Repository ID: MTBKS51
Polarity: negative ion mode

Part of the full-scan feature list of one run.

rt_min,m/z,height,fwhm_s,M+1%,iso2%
16.32,681.510,2.5e1,6,-,-
16.32,670.502,2.1e1,4,-,-
16.32,523.345,2.0e1,4,-,-
16.32,710.328,1.3e1,6,-,-
16.32,898.658,1.0e1,3,-,-
16.33,931.654,2.4e1,4,-,-
16.34,697.488,4.9e1,3,-,-
16.34,889.707,2.2e1,4,-,-
16.35,630.382,1.9e1,6,-,-
16.35,920.470,1.7e1,6,-,-
16.35,125.930,2.3e1,6,-,-
16.35,845.358,2.2e1,3,86,-
16.35,293.182,2.0e1,5,-,-
16.35,151.874,1.5e1,14,-,-
16.35,709.581,1.4e1,4,-,-
16.35,806.378,1.2e1,4,-,-
16.36,575.432,5.5e1,11,-,-
16.36,452.333,3.0e1,4,-,-
16.36,831.622,2.9e1,6,-,-
16.36,755.495,2.8e1,4,-,-
16.36,925.207,2.5e1,6,-,-
16.36,293.169,2.4e1,5,-,-
16.36,1133.837,1.4e1,5,-,-
16.37,904.689,3.7e1,6,-,-
16.38,221.841,4.8e1,13,-,-
16.38,466.331,2.9e1,3,-,-
16.38,714.185,1.4e1,4,-,-
16.38,493.107,1.3e1,4,-,-
16.39,698.501,2.6e1,6,-,-
16.40,494.107,3.5e1,4,-,-
16.40,132.865,3.2e1,7,-,-
16.40,832.605,1.7e1,6,-,-
16.41,699.499,3.7e1,7,-,-
16.41,627.433,3.2e1,3,-,-
16.41,482.323,3.0e1,5,-,-
16.41,134.862,2.5e1,11,-,-
16.42,509.346,5.3e1,4,-,-
16.42,697.504,4.3e1,5,-,-
16.42,1005.752,3.9e1,4,90,-
16.42,1026.534,3.3e1,5,84,-
16.43,728.497,1.8e1,5,-,-
16.43,890.686,1.7e1,3,-,-
16.44,114.934,1.5e1,6,-,-
16.45,655.490,6.0e1,6,-,-
16.45,699.518,3.9e1,4,-,-
16.45,620.171,2.7e1,4,-,-
16.45,671.503,2.1e1,5,-,-
16.45,135.895,2.1e1,13,-,-
16.45,1121.846,1.8e1,4,-,-
16.46,669.503,5.9e1,4,-,-
16.46,943.706,2.8e1,3,-,-
16.46,738.320,2.0e1,4,-,-
16.46,703.506,1.3e1,3,-,-
16.47,144.921,3.7e1,15,-,-
16.47,925.689,1.8e1,6,-,-
16.47,978.722,1.7e1,4,-,-
16.48,845.616,4.7e1,3,-,-
16.48,917.672,4.5e1,7,-,-
16.48,627.442,4.0e1,5,-,-
16.48,407.272,2.2e1,4,-,-
16.48,667.493,2.2e1,4,-,-
16.48,895.696,1.4e1,4,-,-
16.49,494.097,2.9e1,6,-,-
16.49,1091.781,2.7e1,3,-,-
16.49,925.226,2.3e1,5,-,-
16.49,1139.782,2.3e1,5,-,-
16.50,219.844,5.6e1,11,-,-
16.50,904.673,4.6e1,3,-,-
16.50,655.509,4.4e1,5,-,-
16.50,549.466,2.9e1,10,-,-
16.50,679.502,1.3e1,5,-,-
16.51,1026.522,2.7e1,5,-,-
16.51,325.180,2.3e1,7,-,-
16.51,249.142,1.9e1,4,-,-
16.52,614.467,4.6e1,3,-,-
16.52,125.898,2.6e1,7,-,-
16.52,713.169,2.1e1,4,-,-
16.52,225.794,1.3e1,4,-,-
16.52,874.679,5.5e1,13,-,-
16.52,698.522,2.8e1,7,-,-
16.52,1120.836,2.4e1,5,-,-
16.52,1042.563,1.8e1,7,-,-
16.52,761.598,1.7e1,5,-,-
16.52,120.995,1.6e1,4,-,-
16.52,543.434,1.2e1,4,-,-
16.53,525.351,2.9e1,3,-,-
16.53,700.499,2.1e1,4,-,-
16.53,1030.555,1.5e1,8,-,-
16.54,929.681,5.3e1,6,-,-
16.54,977.689,3.6e1,5,-,-
16.54,805.592,2.2e1,5,-,-
16.54,941.692,1.6e1,5,-,-
16.55,482.335,2.9e1,11,-,-
16.55,113.926,2.6e1,4,-,-
16.55,1064.781,2.1e1,3,-,-
16.55,1052.776,2.1e1,4,-,-
16.55,606.185,2.0e1,5,-,-
16.55,299.246,1.5e1,3,-,-
16.56,889.658,3.1e1,5,-,-
16.56,847.596,3.0e1,3,-,-
16.56,153.869,2.9e1,5,-,-
16.56,492.107,2.5e1,4,-,-
16.56,861.599,1.9e1,3,-,-
16.56,781.620,1.4e1,4,-,-
16.57,481.322,5.9e1,5,-,-
16.57,406.269,4.4e1,8,-,-
16.57,1117.794,1.9e1,4,-,-
16.57,884.655,1.7e1,3,-,-
16.57,201.808,1.9e1,4,-,-
16.57,1121.858,1.7e1,2,-,-
16.57,863.602,1.3e1,5,-,-
16.57,804.603,1.2e1,3,-,-
16.58,101.931,4.1e1,36,-,-
16.58,612.160,3.2e1,5,-,-
16.59,481.334,6.0e1,3,-,-
16.59,1078.782,4.6e1,7,61,-
16.59,918.652,3.1e1,9,-,-
16.59,883.655,2.9e1,10,-,-
16.59,293.175,2.1e1,10,-,-
16.59,125.926,2.0e1,9,-,-
16.60,681.517,3.4e1,10,-,-
16.60,656.509,2.9e1,8,-,-
16.61,904.683,4.4e1,3,-,-
16.61,925.215,2.4e1,6,-,-
16.61,178.842,2.4e1,7,-,-
16.61,728.490,2.0e1,8,-,-
16.61,774.534,1.8e1,5,-,-
16.61,1103.787,1.7e1,9,-,-
16.61,1440.017,1.5e1,4,-,-
16.62,670.500,4.1e1,4,-,-
16.62,805.609,3.0e1,2,-,-
16.62,817.608,2.9e1,4,-,-
16.62,700.508,2.5e1,7,-,-
16.62,1105.784,1.9e1,6,-,-
16.62,264.167,1.8e1,3,-,-
16.63,1139.801,1.4e1,4,-,-
16.63,1151.781,1.4e1,3,-,-
16.63,1026.528,1.3e1,3,-,-
16.63,876.694,1.0e1,3,-,-
16.63,1028.541,2.7e1,3,-,-
16.63,125.899,2.3e1,5,-,-
16.63,395.261,2.2e1,6,-,-
16.64,1117.816,2.1e1,6,-,-
16.64,118.901,1.1e1,5,-,-
16.65,485.284,4.6e1,6,-,-
16.65,113.924,4.1e1,26,-,-
16.65,264.162,2.4e1,12,-,-
16.65,806.599,1.7e1,4,-,-
16.66,1035.743,3.2e1,5,-,-
16.66,144.919,3.0e1,5,-,-
16.66,201.849,2.6e1,5,-,-
16.66,423.325,2.1e1,4,-,-
16.66,1022.756,1.8e1,6,-,-
16.66,942.744,1.6e1,4,-,-
16.66,606.180,9.1e0,6,-,-
16.67,931.672,4.0e1,9,-,-
16.67,977.704,3.5e1,6,90,-
16.67,805.625,3.4e1,3,-,-
16.67,714.481,3.4e1,3,-,-
16.67,1021.714,2.7e1,6,-,-
16.67,1071.762,1.6e1,6,-,-
16.68,496.314,5.1e1,6,-,-
16.68,874.666,4.7e1,10,49,-
16.68,1006.757,4.3e1,11,-,-
16.68,883.636,3.5e1,6,-,-
16.68,846.603,2.8e1,8,-,-
16.68,897.683,2.8e1,3,-,-
16.68,1033.750,2.8e1,6,-,-
16.68,933.673,2.6e1,8,-,-
16.68,123.901,2.5e1,22,-,-
16.68,1109.798,2.2e1,6,-,-
16.68,1119.829,5.0e1,12,75,55
16.68,134.860,3.4e1,6,-,-
16.68,913.679,3.0e1,7,-,-
16.68,944.728,2.9e1,6,-,-
16.68,932.656,2.8e1,5,-,-
16.68,153.868,1.7e1,6,-,-
16.68,625.461,1.6e1,5,-,-
16.68,1009.725,1.6e1,2,-,-
16.68,890.677,1.5e1,2,-,-
16.68,1181.816,1.2e1,4,-,-
16.69,200.855,6.1e1,13,-,-
16.69,1078.798,5.0e1,6,-,-
16.69,797.591,2.4e1,8,-,-
16.69,564.448,2.3e1,5,-,-
16.69,938.683,1.9e1,7,-,-
16.69,779.616,1.8e1,4,-,-
16.69,989.705,1.6e1,5,-,-
16.69,1169.806,1.4e1,4,-,-
16.70,815.614,4.8e1,3,-,-
16.70,919.656,4.5e1,5,-,-
16.70,656.505,3.5e1,7,-,-
16.70,574.428,3.5e1,4,-,-
16.70,1093.806,2.9e1,6,-,-
16.70,993.705,2.6e1,3,-,-
16.70,882.643,1.6e1,5,-,-
16.70,1083.763,1.2e1,4,-,-
16.71,930.693,4.5e1,11,-,-
16.71,1023.746,3.0e1,3,-,-
16.71,900.666,3.0e1,9,-,-
16.71,510.332,2.9e1,5,-,-
16.71,135.895,2.3e1,8,-,-
16.71,1062.766,2.1e1,10,-,-
16.71,928.680,1.7e1,5,-,-
16.72,453.328,4.1e1,3,-,-
16.72,941.704,3.1e1,4,-,-
16.72,1133.815,2.7e1,8,-,-
16.72,895.693,2.6e1,7,-,-
16.72,1108.785,2.0e1,3,-,-
16.73,930.681,5.7e1,8,-,-
16.73,886.672,4.7e1,10,-,-
16.73,670.499,4.3e1,5,-,-
16.73,1147.827,2.2e1,7,-,-
16.73,959.714,2.0e1,3,-,-
16.73,528.435,2.0e1,5,-,-
16.74,136.989,3.6e1,2,-,-
16.74,831.616,3.2e1,5,-,-
16.74,717.541,2.4e1,5,-,-
16.74,1105.810,2.3e1,13,-,-
16.74,561.209,2.2e1,4,-,-
16.74,493.378,2.1e1,4,-,-
16.74,871.646,6.0e1,12,69,-
16.74,693.519,3.4e1,3,-,-
16.74,741.513,2.6e1,6,-,-
16.74,527.429,2.3e1,3,-,-
16.75,1006.773,4.5e1,5,-,-
16.75,1092.796,3.5e1,4,-,-
16.75,1107.826,2.2e1,4,-,-
16.75,541.434,2.1e1,3,-,-
16.75,559.426,1.4e1,3,-,-
16.75,922.660,1.3e1,3,-,-
16.75,123.904,1.2e1,5,-,-
16.76,815.594,5.7e1,5,-,-
16.76,919.673,4.4e1,16,-,-
16.76,695.506,3.3e1,3,-,-
16.76,992.718,3.1e1,5,-,-
16.76,1121.837,3.1e1,6,-,-
16.76,325.179,1.9e1,3,-,-
16.76,628.440,1.5e1,4,-,-
16.78,816.591,4.8e1,9,-,-
16.78,978.724,2.7e1,6,-,-
16.78,349.237,2.5e1,6,-,-
16.78,201.853,1.8e1,7,-,-
16.78,892.661,1.7e1,5,-,-
16.78,551.418,1.2e1,4,-,-
16.79,923.672,2.9e1,3,-,-
16.79,1139.786,2.2e1,9,-,-
16.79,951.640,2.2e1,5,-,-
16.79,1048.768,2.0e1,6,-,-
16.79,694.523,3.0e1,4,-,-
16.79,164.837,2.9e1,6,-,-
16.79,1107.800,2.5e1,5,-,-
16.79,667.503,2.0e1,5,-,-
16.80,1119.813,4.8e1,12,-,-
16.80,991.716,4.5e1,3,-,-
16.80,872.642,3.8e1,13,-,-
16.80,656.496,2.8e1,4,-,-
16.81,406.268,4.2e1,12,-,-
16.81,1035.746,3.2e1,6,98,-
16.81,1105.797,2.9e1,7,-,-
16.81,639.477,2.3e1,5,-,-
16.81,1439.998,2.3e1,6,-,-
16.81,1083.760,1.6e1,5,-,-
16.82,942.735,2.5e1,2,-,-
16.82,953.682,1.8e1,4,-,-
16.82,494.090,1.5e1,5,-,-
16.83,931.681,5.5e1,9,-,-
16.83,199.849,3.8e1,6,-,-
16.83,1092.780,3.1e1,3,-,-
16.83,201.859,2.0e1,4,-,-
16.84,1079.785,4.5e1,6,-,-
16.84,714.493,4.2e1,7,-,-
16.84,496.310,4.1e1,6,-,-
16.84,661.450,1.7e1,5,-,-
16.85,904.676,5.6e1,12,-,-
16.85,479.327,5.4e1,4,-,-
16.85,527.426,4.8e1,3,-,-
16.85,725.535,3.8e1,6,-,-
16.85,946.678,2.6e1,5,-,-
16.85,694.533,2.5e1,8,-,-
16.85,293.180,2.0e1,7,-,-
16.85,1162.822,1.9e1,3,-,-
16.85,541.422,4.7e1,7,-,-
16.85,523.341,4.1e1,8,-,-
16.85,978.708,3.3e1,4,72,-
16.85,897.669,2.9e1,6,-,-
16.85,667.490,2.7e1,4,-,-
16.85,846.607,2.3e1,3,-,-
16.85,955.709,2.2e1,5,-,-
16.85,1076.742,2.1e1,3,-,-
16.85,245.150,1.8e1,7,-,-
16.85,1067.781,1.7e1,6,-,-
16.85,702.498,1.6e1,4,-,-
16.86,113.925,5.1e1,17,-,-
16.86,872.658,4.2e1,4,-,-
16.86,993.722,3.7e1,11,-,-
16.86,715.505,3.4e1,5,-,-
16.86,796.596,2.3e1,6,-,-
16.87,886.669,5.9e1,10,-,-
16.87,727.493,4.8e1,4,-,-
16.87,845.619,4.4e1,3,-,-
16.87,468.329,4.2e1,6,-,-
16.87,1161.828,3.6e1,9,-,-
16.87,733.605,3.4e1,3,-,-
16.87,992.725,2.9e1,4,-,-
16.87,612.420,2.5e1,9,-,-
16.87,703.544,1.7e1,5,-,-
16.88,943.710,5.2e1,7,-,-
16.88,466.340,4.7e1,19,-,-
16.88,816.603,4.3e1,6,-,-
16.88,565.438,2.9e1,8,-,-
16.88,583.372,2.1e1,6,-,-
16.88,924.669,2.0e1,4,-,-
16.89,1136.825,5.8e1,19,-,-
16.89,1091.797,5.1e1,9,-,-
16.89,585.388,4.5e1,7,-,-
16.89,613.444,4.1e1,4,-,-
16.89,941.706,3.1e1,6,-,-
16.89,701.509,2.7e1,3,-,-
16.89,423.318,1.8e1,3,-,-
16.89,542.409,1.6e1,5,-,-
16.90,1065.765,4.6e1,4,-,-
16.90,803.531,2.5e1,6,-,-
16.90,1163.811,2.2e1,9,-,-
16.90,1081.804,2.2e1,3,-,-
16.90,818.589,2.1e1,5,-,-
16.90,1118.767,1.8e1,6,-,-
16.90,899.653,4.9e1,5,-,-
16.90,144.923,4.2e1,28,-,-
16.90,482.349,4.0e1,6,-,-
16.90,568.434,3.5e1,4,-,-
16.90,1007.751,3.3e1,6,-,-
16.90,933.663,3.2e1,6,-,-
16.90,1021.750,2.8e1,5,-,-
16.90,819.561,2.3e1,5,-,-
16.90,940.714,2.1e1,5,-,-
16.91,1107.808,3.6e1,4,-,-
16.91,1109.791,2.3e1,4,-,-
16.92,913.660,4.5e1,5,59,-
16.92,541.402,4.2e1,3,-,-
16.92,795.600,3.2e1,7,-,-
16.92,1134.827,2.4e1,5,-,-
16.92,937.708,2.2e1,4,-,-
16.92,1095.746,2.0e1,4,-,-
16.92,668.522,1.5e1,4,-,-
16.93,831.607,5.5e1,3,78,-
16.93,829.601,3.6e1,3,-,-
16.93,1033.749,3.4e1,4,-,-
16.93,801.617,2.3e1,5,-,-
16.93,201.851,2.0e1,4,-,-
16.94,944.702,3.6e1,8,93,-
16.94,1149.801,2.9e1,4,-,-
16.94,234.820,2.8e1,6,-,-
16.94,789.554,2.8e1,3,-,-
16.94,934.669,2.6e1,7,-,-
16.94,898.650,2.4e1,10,-,-
16.94,979.690,2.3e1,3,-,-
16.94,1169.822,1.8e1,5,-,-
16.95,925.678,3.5e1,6,-,-
16.95,1021.733,3.3e1,6,-,-
16.95,1122.806,2.4e1,5,-,-
16.95,992.710,3.1e1,4,-,-
16.95,1177.836,2.4e1,12,-,-
16.96,667.520,2.9e1,8,-,-
16.96,569.419,2.3e1,5,-,-
16.96,803.663,1.5e1,3,-,-
16.96,132.902,1.4e1,6,-,-
16.96,114.931,1.1e1,9,-,-
16.97,1117.795,3.0e1,5,-,-
16.97,890.663,2.6e1,9,-,-
16.97,801.590,2.4e1,5,-,-
16.97,423.342,1.4e1,4,-,-
16.98,406.272,4.2e1,7,-,-
16.98,871.667,4.1e1,4,-,-
16.98,1094.777,2.7e1,6,-,-
16.98,118.900,2.3e1,6,-,-
16.98,486.296,1.7e1,5,-,-
16.99,1065.785,5.2e1,6,-,-
16.99,199.803,4.5e1,3,-,-
16.99,919.692,3.5e1,4,-,-
16.99,874.643,3.1e1,5,-,-
16.99,939.678,2.7e1,5,-,-
16.99,806.620,2.6e1,5,-,-
16.99,529.428,2.6e1,4,-,-
16.99,395.248,2.3e1,4,-,-
16.99,712.481,2.0e1,4,-,-
17.00,571.365,3.6e1,3,-,-
17.00,1439.985,2.9e1,5,-,-
17.01,577.431,3.9e1,4,-,-
17.01,861.618,3.3e1,4,-,-
17.01,164.838,2.9e1,9,-,-
17.01,713.178,2.7e1,9,-,-
17.01,1441.961,1.6e1,6,-,-
17.01,218.822,1.4e1,4,-,-
17.01,1123.816,1.4e1,5,-,-
17.01,769.483,1.3e1,4,-,-
17.01,1079.771,3.9e1,5,-,-
17.01,541.420,2.8e1,6,-,-
17.01,843.607,2.3e1,4,-,-
17.01,883.675,1.7e1,7,-,-
